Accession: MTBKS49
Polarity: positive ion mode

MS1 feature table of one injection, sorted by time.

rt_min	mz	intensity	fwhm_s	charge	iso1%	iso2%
0.94	187.111	4.6e1	8	-	-	-
0.95	179.050	1.4e2	4	-	-	-
0.95	966.991	1.3e2	8	1	46	-
0.95	1065.099	1.1e2	4	-	-	-
0.95	558.117	9.6e1	4	-	-	-
0.95	819.118	9.3e1	7	-	-	-
0.95	582.203	7.9e1	6	-	-	-
0.95	588.125	7.4e1	4	-	-	-
0.95	1060.114	7.1e1	4	1	97	-
0.95	583.209	6.9e1	8	-	-	-
0.95	1071.305	6.6e1	4	-	-	-
0.95	348.073	6.2e1	6	-	-	-
0.95	174.078	5.3e1	6	-	-	-
0.95	143.036	5.2e1	12	-	-	-
0.95	203.056	4.0e1	2	-	-	-
0.96	954.988	1.5e2	5	-	-	-
0.96	835.109	1.3e2	9	-	-	-
0.96	1063.095	1.3e2	9	-	-	-
0.96	1078.097	1.2e2	5	1	79	74
0.96	700.042	9.1e1	3	-	-	-
0.96	1077.104	9.0e1	7	-	-	-
0.96	491.976	7.8e1	3	-	-	-
0.96	238.039	6.5e1	11	-	-	-
0.96	640.086	6.4e1	5	-	-	-
0.96	1403.058	6.3e1	8	-	-	-
0.96	718.029	5.9e1	3	-	-	-
0.96	739.268	1.6e2	7	-	-	-
0.96	740.261	1.1e2	8	-	-	-
0.96	615.141	1.0e2	5	-	-	-
0.96	748.143	6.5e1	6	-	-	-
0.96	519.180	6.1e1	6	-	-	-
0.96	1032.132	6.0e1	5	-	-	-
0.96	245.097	5.7e1	8	-	-	-
0.96	724.289	4.8e1	3	-	-	-
0.96	726.280	4.5e1	4	-	-	-
0.96	1374.089	4.1e1	5	-	-	-
0.97	325.081	1.6e2	5	-	-	-
0.97	182.030	1.6e2	6	-	-	-
0.97	599.135	1.2e2	6	1	47	-
0.97	917.035	7.6e1	3	-	-	-
0.97	864.152	7.1e1	7	-	-	-
0.97	969.277	7.1e1	7	-	-	-
0.97	968.272	5.1e1	7	-	-	-
0.97	923.029	4.5e1	5	-	-	-
0.97	924.041	4.5e1	4	-	-	-
0.98	795.157	2.1e2	5	1	38	40
0.98	132.050	2.0e2	6	-	-	-
0.98	834.110	2.0e2	5	-	-	-
0.98	182.033	1.7e2	6	-	-	-
0.98	325.085	1.6e2	4	-	-	-
0.98	128.056	1.4e2	3	-	-	-
0.98	1101.181	1.4e2	7	1	74	43
0.98	899.073	1.2e2	5	1	47	46
0.98	541.128	1.2e2	7	-	-	-
0.98	684.094	1.1e2	7	-	-	-
0.98	114.104	1.0e2	7	-	-	-
0.98	527.109	9.7e1	5	-	-	-
0.98	118.034	8.9e1	5	-	-	-
0.98	1005.246	8.8e1	5	-	-	-
0.98	722.276	8.6e1	5	-	-	-
0.98	781.137	8.4e1	4	-	-	-
0.98	507.159	8.3e1	5	-	-	-
0.98	276.004	8.0e1	5	-	-	-
0.98	162.077	7.5e1	7	-	-	-
0.98	307.080	6.4e1	8	-	-	-
0.98	391.072	6.1e1	3	-	-	-
0.98	311.101	5.7e1	4	-	-	-
0.98	806.132	5.7e1	2	-	-	-
0.98	539.111	5.6e1	3	-	-	-
0.98	423.060	5.6e1	6	-	-	-
0.98	178.043	4.9e1	5	-	-	-
0.98	626.194	4.2e1	4	-	-	-
0.99	818.133	1.5e2	7	-	-	-
0.99	340.090	1.2e2	7	-	-	-
0.99	897.088	1.1e2	6	-	-	-
0.99	755.267	8.0e1	5	-	-	-
0.99	953.000	7.1e1	6	-	-	-
0.99	875.113	6.2e1	5	-	-	-
0.99	127.041	6.1e1	18	-	-	-
0.99	101.043	6.1e1	6	-	-	-
0.99	628.157	5.7e1	5	-	-	-
0.99	788.136	5.5e1	7	-	-	-
0.99	1007.216	5.5e1	5	-	-	-
0.99	1066.238	4.8e1	3	-	-	-
0.99	246.063	4.1e1	3	-	-	-
1.00	664.122	1.7e2	8	-	-	-
1.00	460.029	1.6e2	6	-	-	-
1.00	823.100	5.5e1	5	-	-	-
1.00	202.129	5.4e1	11	-	-	-
1.01	1064.092	1.2e2	8	-	-	-
1.01	956.972	1.0e2	10	-	-	-
1.01	851.082	9.6e1	7	-	-	-
1.01	928.033	7.4e1	6	1	85	61
1.01	515.976	7.2e1	5	-	-	-
1.01	1081.091	6.3e1	6	-	-	-
1.01	954.976	1.7e2	4	-	-	-
1.01	956.983	1.4e2	4	1	36	55
1.01	840.097	1.4e2	9	1	49	-
1.01	1066.085	9.1e1	9	1	62	66
1.01	824.081	7.1e1	6	-	-	-
1.01	1100.174	7.0e1	4	-	-	-
1.01	853.089	5.8e1	3	-	-	-
1.01	919.030	5.2e1	5	-	-	-
1.01	461.026	5.1e1	8	-	-	-
1.02	822.087	1.3e2	9	-	-	-
1.02	594.079	7.1e1	9	-	-	-
1.02	672.020	6.4e1	6	-	-	-
1.02	824.093	6.0e1	8	-	-	-
1.02	139.004	4.1e1	12	-	-	-
1.03	591.076	2.2e2	8	-	-	-
1.03	686.013	1.8e2	6	-	-	-
1.03	688.013	1.3e2	6	1	45	-
1.03	676.037	7.8e1	7	-	-	-
1.03	683.006	7.2e1	6	-	-	-
1.04	704.046	1.3e2	6	1	31	-
1.04	593.072	9.7e1	8	-	-	-
1.04	690.023	6.5e1	3	-	-	-
1.04	698.039	6.5e1	4	-	-	-
1.05	674.043	1.2e2	8	-	-	-
1.05	494.991	1.0e2	6	-	-	-
1.05	732.051	8.6e1	6	-	-	-
1.05	383.083	7.0e1	4	-	-	-
1.05	150.061	6.4e1	6	-	-	-
1.06	700.031	1.6e2	11	-	-	-
1.06	496.999	1.3e2	3	-	-	-
1.06	702.033	1.2e2	11	-	-	-
1.06	230.991	7.5e1	7	-	-	-
1.06	497.986	7.3e1	4	-	-	-
1.06	289.981	5.1e1	6	-	-	-
1.06	592.085	5.1e1	5	-	-	-
1.07	495.977	1.9e2	13	-	-	-
1.07	718.034	1.7e2	9	-	-	-
1.07	304.152	1.3e2	10	-	-	-
1.07	429.021	1.0e2	8	-	-	-
1.07	440.991	8.8e1	7	-	-	-
1.07	589.078	5.7e1	7	-	-	-
1.07	626.027	5.2e1	3	-	-	-
1.07	630.004	5.2e1	5	-	-	-
1.07	265.019	4.5e1	4	-	-	-
1.07	722.018	4.5e1	7	-	-	-
1.07	823.073	4.2e1	5	-	-	-
1.07	491.977	1.6e2	8	-	-	-
1.07	605.089	6.9e1	7	-	-	-
1.08	382.992	1.5e2	4	-	-	-
1.08	605.080	7.9e1	5	-	-	-
1.08	382.079	6.9e1	3	-	-	-
1.08	145.052	5.3e1	11	-	-	-
1.08	451.995	4.7e1	3	-	-	-
1.08	416.010	4.2e1	11	-	-	-
1.09	533.069	1.9e2	10	-	-	-
1.09	535.066	8.5e1	10	1	30	-
1.09	147.938	4.5e1	14	-	-	-
1.10	459.020	5.7e1	4	-	-	-
1.10	701.031	5.7e1	9	-	-	-
1.10	243.975	5.1e1	4	-	-	-
1.10	392.982	5.1e1	4	-	-	-
1.10	475.002	5.0e1	3	-	-	-
1.10	660.958	4.4e1	6	-	-	-
1.11	704.037	1.0e2	5	-	-	-
1.11	453.000	7.8e1	10	-	-	-
1.11	139.986	4.9e1	4	-	-	-
1.11	238.957	4.4e1	5	-	-	-
1.12	531.073	6.5e1	6	-	-	-
1.12	471.010	5.4e1	4	-	-	-
1.12	443.037	4.6e1	5	-	-	-
1.12	469.007	6.7e1	5	-	-	-
1.13	628.006	7.5e1	11	-	-	-
1.13	413.017	4.8e1	12	-	-	-
1.13	629.997	4.8e1	4	-	-	-
1.14	429.015	8.8e1	4	-	-	-
1.14	409.001	6.8e1	5	-	-	-
1.15	393.985	7.4e1	9	-	-	-
1.15	371.014	7.1e1	11	-	-	-
1.16	382.985	1.7e2	8	-	-	-
1.16	336.973	1.3e2	9	-	-	-
1.16	384.981	8.6e1	5	-	-	-
1.16	321.968	7.9e1	6	-	-	-
1.16	338.972	6.3e1	12	-	-	-
1.16	185.972	5.1e1	6	-	-	-
1.16	190.951	4.7e1	7	-	-	-
1.16	524.875	4.1e1	5	-	-	-
1.17	322.972	1.8e2	6	1	22	-
1.17	229.969	1.4e2	5	-	-	-
1.17	233.972	1.2e2	8	-	-	-
1.17	277.975	1.2e2	5	1	32	-
1.17	334.969	9.2e1	9	-	-	-
1.17	335.980	7.7e1	10	-	-	-
1.17	380.990	5.7e1	4	-	-	-
1.17	320.977	5.1e1	3	-	-	-
1.17	250.974	4.7e1	12	-	-	-
1.17	417.005	4.3e1	5	-	-	-
1.17	462.003	4.2e1	5	-	-	-
1.18	415.004	9.0e1	7	-	-	-
1.18	317.974	6.2e1	4	-	-	-
1.18	247.046	5.8e1	11	-	-	-
1.18	416.998	5.6e1	4	-	-	-
1.18	452.854	5.5e1	7	-	-	-
1.18	329.971	4.4e1	5	-	-	-
1.18	340.997	4.4e1	7	-	-	-
1.18	236.956	1.6e2	11	-	-	-
1.18	304.150	7.9e1	9	-	-	-
1.18	238.953	7.8e1	6	-	-	-
1.18	397.993	7.5e1	5	-	-	-
1.19	366.982	8.8e1	9	-	-	-
1.19	169.978	5.9e1	11	-	-	-
1.19	306.968	5.1e1	4	-	-	-
1.19	431.010	4.5e1	10	-	-	-
1.21	473.015	6.2e1	6	-	-	-
1.21	294.964	5.1e1	6	-	-	-
1.22	143.035	5.5e1	21	-	-	-
1.22	298.090	5.2e1	6	-	-	-
1.22	271.969	4.5e1	8	-	-	-
1.23	141.000	1.1e2	8	-	-	-
1.23	469.016	8.5e1	16	-	-	-
1.23	182.970	7.9e1	7	-	-	-
1.23	139.989	6.0e1	12	-	-	-
1.23	392.986	4.3e1	3	-	-	-
1.23	410.996	7.1e1	4	-	-	-
1.23	334.974	6.5e1	4	-	-	-
1.23	471.008	5.2e1	6	-	-	-
1.23	426.998	5.1e1	4	-	-	-
1.23	223.067	4.7e1	10	-	-	-
1.23	271.973	4.6e1	4	-	-	-
1.23	113.966	4.5e1	15	-	-	-
1.24	406.995	5.6e1	10	-	-	-
1.24	471.018	5.4e1	13	-	-	-
1.24	278.972	4.5e1	4	-	-	-
1.25	141.960	2.0e2	18	-	-	-
1.25	182.967	7.9e1	11	-	-	-
1.25	158.968	4.7e1	6	-	-	-
1.25	380.997	4.6e1	6	-	-	-
1.26	141.961	1.7e2	13	-	-	-
1.26	297.085	8.8e1	51	-	-	-
1.27	145.956	1.4e2	22	-	-	-
1.27	140.998	1.2e2	15	-	-	-
1.27	101.967	1.2e2	19	-	-	-
1.27	326.986	1.0e2	3	-	-	-
1.27	308.977	1.0e2	11	-	-	-
1.27	408.994	9.7e1	13	-	-	-
1.27	281.054	7.3e1	25	-	-	-
1.27	303.995	5.4e1	5	-	-	-
1.27	262.966	5.4e1	8	-	-	-
1.27	142.993	5.2e1	18	-	-	-
1.27	382.999	5.0e1	2	-	-	-
1.28	184.987	1.9e2	22	-	-	-
1.28	328.984	5.5e1	3	-	-	-
1.29	114.958	8.7e1	16	-	-	-
1.29	174.076	6.2e1	4	-	-	-
1.29	689.009	5.2e1	4	-	-	-
1.29	429.020	4.6e1	12	-	-	-
1.30	716.036	1.9e2	2	-	-	-
1.30	1088.170	1.8e2	2	-	-	-
1.30	702.020	1.3e2	4	-	-	-
1.30	684.013	1.2e2	4	-	-	-
1.30	476.008	5.9e1	6	-	-	-
1.30	132.051	5.4e1	6	-	-	-
1.30	615.991	4.2e1	4	-	-	-
1.31	118.034	1.6e2	2	-	-	-
1.31	130.087	1.6e2	3	-	-	-
1.31	530.173	1.0e2	3	-	-	-
1.31	441.012	9.2e1	3	-	-	-
1.31	115.040	8.2e1	16	-	-	-
1.31	413.024	6.8e1	3	-	-	-
1.31	914.316	5.8e1	5	-	-	-
1.31	613.987	5.5e1	4	-	-	-
1.31	162.077	5.3e1	3	-	-	-
1.31	333.061	5.3e1	3	-	-	-
1.31	132.048	5.1e1	4	-	-	-
1.31	630.019	5.0e1	2	-	-	-
1.31	501.039	4.7e1	5	-	-	-
1.32	124.040	1.4e2	3	-	-	-
1.32	341.003	9.5e1	11	-	-	-
1.32	671.994	9.1e1	3	1	39	-
1.32	252.984	5.7e1	4	-	-	-
1.32	352.995	5.4e1	7	-	-	-
1.32	245.979	4.9e1	4	-	-	-
1.32	734.043	4.8e1	5	-	-	-
1.32	147.938	4.4e1	4	-	-	-
1.32	478.974	4.3e1	6	-	-	-
1.32	342.994	4.3e1	6	-	-	-
1.33	451.048	9.9e1	4	-	-	-
1.34	261.058	6.8e1	7	-	-	-
1.34	158.963	4.9e1	13	-	-	-
1.35	139.988	6.2e1	6	-	-	-
1.35	154.969	4.8e1	22	-	-	-
1.36	392.987	5.1e1	10	-	-	-
1.37	147.942	5.6e1	7	-	-	-
1.37	271.972	5.5e1	4	-	-	-
1.37	382.987	4.5e1	5	-	-	-
1.37	296.963	4.3e1	3	-	-	-
1.38	115.966	9.3e1	12	-	-	-
1.38	422.982	4.6e1	4	-	-	-
1.38	117.962	4.2e1	8	-	-	-
1.39	473.011	8.6e1	9	-	-	-
1.40	133.033	1.5e2	8	-	-	-
1.40	291.972	1.2e2	4	-	-	-
1.40	119.016	4.7e1	5	-	-	-
1.40	204.965	4.6e1	4	-	-	-
1.40	456.997	1.3e2	8	-	-	-
1.40	104.054	6.5e1	7	-	-	-
1.40	394.991	5.5e1	6	-	-	-
1.40	630.001	4.8e1	6	-	-	-
1.40	488.024	4.3e1	9	-	-	-
1.41	340.084	2.0e2	10	-	-	-
1.42	287.978	9.1e1	6	-	-	-
1.42	451.992	5.2e1	4	-	-	-
1.42	628.006	5.2e1	7	-	-	-
1.42	361.944	5.2e1	3	-	-	-
1.42	142.991	4.2e1	6	-	-	-
1.44	162.023	8.2e1	10	-	-	-
1.45	311.096	9.4e1	8	-	-	-
1.45	308.610	8.9e1	4	-	-	-
1.45	251.071	6.8e1	8	-	-	-
1.45	233.060	1.5e2	9	-	-	-
1.45	801.066	9.8e1	6	-	-	-
1.45	308.518	7.9e1	6	-	-	-
1.45	1052.235	6.2e1	5	-	-	-
1.45	803.070	5.7e1	4	-	-	-
1.45	798.052	4.4e1	6	-	-	-
1.45	290.085	4.1e1	6	-	-	-
1.46	133.060	4.4e1	4	-	-	-
1.46	139.996	4.3e1	5	-	-	-
1.47	294.964	1.0e2	8	-	-	-
1.48	482.111	1.8e2	6	1	24	-
1.48	457.000	7.7e1	4	-	-	-
1.48	178.036	6.9e1	6	-	-	-
1.48	186.985	6.6e1	4	-	-	-
1.48	204.964	5.7e1	6	-	-	-
1.48	469.982	4.6e1	3	-	-	-
1.48	407.023	4.1e1	3	-	-	-
1.49	487.024	1.8e2	13	-	-	-
1.49	438.983	1.6e2	9	-	-	-
1.49	291.975	1.2e2	10	-	-	-
1.49	123.056	9.9e1	5	-	-	-
1.49	524.062	9.8e1	4	-	-	-
1.49	542.074	9.5e1	4	-	-	-
1.49	428.040	7.8e1	6	-	-	-
1.49	1238.126	7.3e1	6	1	57	82
1.49	342.095	4.9e1	10	-	-	-
1.50	433.980	8.6e1	9	-	-	-
1.50	147.031	6.2e1	8	-	-	-
1.50	230.991	5.3e1	4	-	-	-
1.50	792.104	5.1e1	3	-	-	-
1.50	332.562	5.1e1	4	-	-	-
1.50	568.869	4.9e1	9	-	-	-
1.50	810.908	4.4e1	3	-	-	-
1.51	139.003	1.7e2	7	-	-	-
1.51	441.991	1.3e2	7	-	-	-
1.51	157.014	9.7e1	10	-	-	-
1.51	1101.182	7.5e1	6	1	74	38
1.51	175.025	4.6e1	9	-	-	-
1.51	735.054	4.4e1	4	-	-	-
1.51	698.035	4.2e1	5	-	-	-
1.51	426.987	4.1e1	8	-	-	-
1.51	361.952	1.1e2	7	-	-	-
1.51	147.073	9.1e1	5	-	-	-
1.51	111.009	6.3e1	8	-	-	-
1.51	422.968	5.5e1	4	-	-	-
1.51	358.947	4.9e1	5	-	-	-
1.51	571.110	4.6e1	4	-	-	-
1.51	682.002	4.1e1	6	-	-	-
1.52	692.007	9.3e1	8	-	-	-
1.52	466.972	7.2e1	9	-	-	-
1.52	679.010	6.7e1	6	1	61	81
1.52	1054.926	6.7e1	9	-	-	-
1.52	447.990	6.5e1	10	-	-	-
1.52	603.041	5.9e1	7	1	51	-
1.52	606.049	5.7e1	6	-	-	-
1.53	465.975	1.2e2	10	-	-	-
1.53	1058.917	8.6e1	9	1	50	-
1.53	584.132	7.3e1	6	-	-	-
1.53	448.001	6.3e1	5	-	-	-
1.53	585.120	5.8e1	8	-	-	-
1.53	323.929	5.2e1	8	-	-	-
1.54	1426.011	1.4e2	8	1	56	-
1.54	921.038	6.5e1	6	-	-	-
1.55	691.015	1.6e2	9	-	-	-
1.55	854.068	1.2e2	6	1	85	39
1.55	924.030	1.1e2	5	1	74	69
1.55	464.973	9.6e1	9	-	-	-
1.55	461.990	9.1e1	5	-	-	-
1.55	570.115	8.7e1	8	-	-	-
1.55	609.062	8.1e1	7	-	-	-
1.55	923.040	7.9e1	6	-	-	-
1.55	1365.081	7.6e1	6	1	73	-
1.55	453.020	7.4e1	9	-	-	-
1.55	196.460	7.3e1	4	-	-	-
1.55	196.387	7.1e1	5	-	-	-
1.55	101.043	7.1e1	7	-	-	-
1.55	196.943	6.1e1	4	-	-	-
1.55	129.062	5.7e1	3	-	-	-
1.55	849.069	5.5e1	6	-	-	-
1.55	917.032	4.8e1	6	-	-	-
1.55	1422.011	4.8e1	4	1	57	-
1.55	833.109	4.5e1	5	-	-	-
1.55	133.016	4.2e1	5	-	-	-
1.55	611.054	4.1e1	2	-	-	-
1.56	276.004	1.2e2	8	-	-	-
1.56	1288.134	9.2e1	5	1	43	92
1.56	1369.077	7.4e1	4	-	-	-
